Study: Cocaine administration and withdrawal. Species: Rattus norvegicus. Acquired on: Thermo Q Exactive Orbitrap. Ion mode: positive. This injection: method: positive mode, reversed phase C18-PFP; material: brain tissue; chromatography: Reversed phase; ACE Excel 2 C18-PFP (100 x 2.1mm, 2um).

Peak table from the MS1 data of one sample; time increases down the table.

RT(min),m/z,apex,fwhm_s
3.40,817.1,2.8e5,2
3.42,881.7,1.7e5,2
3.45,470.0,5.3e5,2
3.45,453.4,3.4e5,2
3.45,247.1,1.7e5,2
3.45,475.4,1.7e5,2
3.47,130.2,1.6e5,2
3.47,708.5,2.7e5,3
3.47,335.3,1.8e5,2
3.48,850.1,5.3e5,4
3.49,884.8,1.5e5,3
3.50,198.0,7.0e6,2
3.50,182.2,2.5e6,2
3.50,199.0,2.0e6,3
3.50,361.8,5.2e5,2
3.50,767.4,4.5e5,3
3.50,737.9,4.0e5,3
3.50,378.8,2.8e5,2
3.50,737.1,2.4e5,2
3.50,204.2,2.0e5,3
3.50,383.9,1.9e5,2
3.50,596.0,1.9e5,2
3.50,884.1,1.6e5,3
3.50,181.2,9.4e6,2
3.50,180.3,1.4e6,2
3.50,360.6,1.2e6,2
3.50,203.1,7.5e5,2
3.50,377.6,6.7e5,2
3.50,382.9,3.7e5,2
3.50,594.9,2.5e5,2
3.50,766.9,2.4e5,3
3.50,596.9,2.0e5,2
3.51,135.2,3.9e5,2
3.51,594.0,2.0e5,2
3.55,357.3,3.0e5,2
3.55,186.1,1.5e5,13
3.56,96.1,2.6e5,4
3.56,389.3,1.6e5,2
3.62,379.3,3.5e5,2
3.63,920.9,3.0e5,2
3.63,813.1,1.6e5,2
3.68,401.3,3.0e5,2
3.69,901.6,1.6e5,2
3.70,280.3,2.8e5,2
3.72,168.1,1.9e5,3
3.73,150.1,6.3e6,2
3.73,151.2,1.4e6,2
3.73,299.0,7.3e5,2
3.73,167.0,5.5e5,2
3.73,300.0,3.6e5,2
3.73,423.4,2.1e5,2
3.73,172.1,1.8e5,2
3.73,182.9,1.7e5,3
3.74,181.9,6.4e5,2
3.74,916.0,1.8e5,3
3.74,166.4,1.8e5,2
3.74,916.9,1.5e6,3
3.74,149.3,3.8e5,1
3.75,916.7,1.5e6,3
3.76,180.1,6.8e5,3
3.77,163.2,2.3e5,3
3.78,445.4,2.8e5,2
3.79,897.3,2.9e5,2
3.79,887.7,2.2e5,2
3.80,883.6,3.7e5,2
3.80,889.8,1.9e5,4
3.80,889.1,1.6e5,2
3.80,848.7,3.7e5,2
3.82,243.1,4.1e5,2
3.82,341.0,2.4e5,2
3.83,171.2,2.2e6,2
3.83,96.0,3.7e5,19
3.83,95.5,1.9e5,4
3.84,467.4,2.9e5,2
3.88,489.4,3.3e5,2
3.89,603.9,7.0e5,2
3.89,603.0,6.4e5,2
3.89,301.2,6.3e5,2
3.89,302.2,4.1e5,2
3.89,320.0,4.0e5,3
3.89,303.2,1.7e5,2
3.89,625.0,1.5e5,2
3.89,626.0,1.5e5,2
3.89,319.0,9.8e5,2
3.89,318.1,2.1e5,3
3.89,602.1,2.1e5,2
3.89,300.3,1.5e5,2
3.90,196.0,3.0e5,3
3.92,846.3,1.9e5,3
3.93,511.4,3.3e5,2
3.95,212.0,2.1e5,2
3.95,147.0,1.5e5,7
3.96,292.9,1.5e5,2
3.97,533.3,2.1e5,2
3.98,96.8,2.2e6,87
3.99,220.0,2.2e5,2
4.01,555.4,3.0e5,2
4.01,366.3,1.2e6,2
4.04,577.4,1.9e5,2
4.08,599.6,2.2e5,2
4.11,621.6,1.9e5,2
4.12,139.2,3.0e5,3
4.12,846.8,2.3e5,3
4.12,840.5,2.3e5,2
4.12,841.3,2.0e5,3
4.13,212.0,5.0e5,2
4.13,840.9,3.8e5,4
4.13,845.9,2.4e5,3
4.13,195.2,2.0e5,3
4.13,909.0,1.2e6,2
4.13,908.2,6.6e5,3
4.13,913.8,2.5e5,3
4.13,930.0,1.7e5,2
4.14,914.3,2.9e5,3
4.14,981.3,2.0e5,2
4.14,989.0,1.9e5,2
4.14,916.0,1.6e5,3
4.15,873.7,1.9e5,2
4.15,975.9,1.9e5,3
4.15,879.3,1.7e5,2
4.16,843.1,1.5e5,2
4.17,449.8,1.7e5,2
4.19,942.7,2.8e5,2
4.19,464.5,1.9e5,2
4.19,811.9,1.6e5,2
4.20,806.1,2.6e5,2
4.20,811.5,2.0e5,3
4.22,870.4,3.5e5,3
4.22,932.3,3.2e5,3
4.22,864.8,1.9e5,3
4.22,938.3,1.8e5,2
4.22,479.1,1.7e5,2
4.22,937.9,1.5e5,3
4.23,932.8,9.2e5,2
4.24,90.1,2.2e5,93
4.25,493.9,2.4e5,3
4.27,95.9,3.0e5,9
4.27,508.4,2.3e5,2
4.30,523.2,2.4e5,2
4.32,537.9,3.0e5,2
4.32,198.0,1.9e5,2
4.34,552.6,2.2e5,2
4.34,865.3,2.1e5,2
4.36,567.3,2.5e5,2
4.36,865.8,2.1e5,3
4.37,581.9,2.1e5,2
4.39,596.7,2.5e5,2
4.42,611.3,1.9e5,3
4.50,256.4,3.8e5,3
4.51,242.0,1.9e6,2
4.51,225.2,9.3e5,2
4.51,256.0,2.0e5,3
4.51,247.1,1.5e5,2
4.52,227.1,2.9e5,2
4.53,226.1,9.2e5,2
4.53,209.2,3.4e5,2
4.53,199.2,3.0e5,2
4.59,408.3,1.6e5,2
4.70,95.8,2.3e5,4
4.73,256.0,3.5e5,2
4.73,239.2,2.1e5,2
4.75,158.2,6.1e5,2
4.80,279.2,2.2e5,2
4.84,998.6,3.4e5,3
4.84,989.8,2.0e5,4
4.84,980.6,2.0e5,3
4.84,917.5,1.7e5,3
4.84,943.4,1.7e5,3
4.84,966.5,1.6e5,3
4.84,929.1,1.5e5,2
4.84,982.4,1.5e5,3
4.85,998.0,3.2e5,3
4.85,927.5,2.5e5,3
4.85,947.8,2.5e5,3
4.85,973.5,2.1e5,2
4.85,956.2,1.9e5,3
4.85,929.9,1.8e5,3
4.85,950.2,1.7e5,3
4.86,879.3,1.7e5,2
4.86,965.3,1.5e5,2
4.87,969.6,2.4e5,3
4.87,906.9,1.9e5,4
4.87,826.9,1.8e5,4
4.87,851.8,1.5e5,4
4.88,225.2,5.2e5,2
4.97,209.2,6.7e5,2
4.99,468.1,3.2e5,2
4.99,473.4,1.6e5,2
5.07,330.0,2.7e5,1
5.07,335.2,1.6e5,2
5.08,306.2,6.2e6,2
5.08,289.0,1.3e6,2
5.08,311.3,6.5e5,2
5.08,145.1,1.8e5,2
5.09,288.3,3.1e5,2
5.11,540.1,3.8e5,1
5.12,341.9,3.7e5,2
5.12,325.0,1.6e5,2
5.13,246.1,1.9e5,2
5.16,260.0,2.2e5,2
